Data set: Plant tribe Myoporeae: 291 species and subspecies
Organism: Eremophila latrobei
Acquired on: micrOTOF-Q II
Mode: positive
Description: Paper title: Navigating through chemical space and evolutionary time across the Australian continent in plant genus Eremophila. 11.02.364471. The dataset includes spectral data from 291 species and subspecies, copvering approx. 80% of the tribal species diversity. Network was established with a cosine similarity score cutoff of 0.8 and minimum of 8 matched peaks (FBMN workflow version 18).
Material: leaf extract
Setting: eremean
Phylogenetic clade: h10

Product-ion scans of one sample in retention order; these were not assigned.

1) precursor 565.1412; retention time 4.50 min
++++ above 70% of base peak: m/z 427.100, 409.087
+++ 30-70%: m/z 547.150, 529.133, 511.117, 499.124, 445.109, 379.076
++ 10-30%: m/z 512.129, 475.119, 469.109, 457.102, 415.103, 397.087

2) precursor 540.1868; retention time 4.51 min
++++ above 70% of base peak: m/z 258.125
+++ 30-70%: m/z 112.088
++ 10-30%: m/z 259.128, 147.043
+ below 10%: m/z 394.229, 394.168, 260.131, 207.062, 111.057, 95.060

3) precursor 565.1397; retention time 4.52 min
++++ above 70% of base peak: m/z 529.136, 511.119, 427.104, 409.093
+++ 30-70%: m/z 547.144, 499.118, 493.112, 457.119, 445.106, 428.105, 379.080
++ 10-30%: m/z 530.143, 469.111, 325.070

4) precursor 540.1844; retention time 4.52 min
++++ above 70% of base peak: m/z 258.125
+++ 30-70%: m/z 112.087
++ 10-30%: m/z 259.124, 147.045
+ below 10%: m/z 394.156, 171.104, 121.025

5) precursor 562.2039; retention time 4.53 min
++++ above 70% of base peak: m/z 207.063
+++ 30-70%: m/z 511.125, 427.100, 409.096, 194.105
++ 10-30%: m/z 547.144, 529.134, 499.119, 493.099, 481.109, 469.099, 445.113, 208.066, 176.090

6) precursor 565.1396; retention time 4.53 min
++++ above 70% of base peak: m/z 511.124, 427.101, 409.088
+++ 30-70%: m/z 547.146, 529.135, 512.123, 499.123, 481.112, 445.107, 397.095, 379.078
++ 10-30%: m/z 548.148, 475.123, 469.116

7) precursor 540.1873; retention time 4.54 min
++++ above 70% of base peak: m/z 258.124
+++ 30-70%: m/z 540.188, 112.087
++ 10-30%: m/z 394.157, 259.128, 147.043
+ below 10%: m/z 431.170, 421.146, 207.094, 113.087, 95.062

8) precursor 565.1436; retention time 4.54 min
++++ above 70% of base peak: m/z 529.129, 511.123, 427.105, 409.090
+++ 30-70%: m/z 547.152, 499.117, 493.118, 481.112, 469.119, 445.111, 428.112, 397.090, 379.081
++ 10-30%: m/z 355.088

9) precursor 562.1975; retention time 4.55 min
++++ above 70% of base peak: m/z 207.065
+++ 30-70%: m/z 529.133, 511.123, 427.099, 409.091, 194.100
++ 10-30%: m/z 547.134, 499.121, 481.104, 469.112, 457.183, 445.123, 391.075, 379.080

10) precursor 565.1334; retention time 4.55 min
++++ above 70% of base peak: m/z 427.100
+++ 30-70%: m/z 529.136, 511.122, 499.128, 481.104, 409.093, 379.083
++ 10-30%: m/z 547.160, 530.129, 469.113, 457.120, 446.118, 445.109, 397.090

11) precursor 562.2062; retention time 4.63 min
++++ above 70% of base peak: m/z 207.065
+++ 30-70%: m/z 529.127, 511.121, 427.104, 409.086, 194.103
++ 10-30%: m/z 547.147, 493.102, 481.113, 469.108, 445.116, 397.081, 379.088, 208.070

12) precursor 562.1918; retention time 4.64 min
++++ above 70% of base peak: m/z 207.065
+++ 30-70%: m/z 427.100, 194.101
++ 10-30%: m/z 547.151, 529.138, 511.117, 499.125, 457.109, 445.119, 409.090, 397.094, 379.082, 208.068
+ below 10%: m/z 176.089
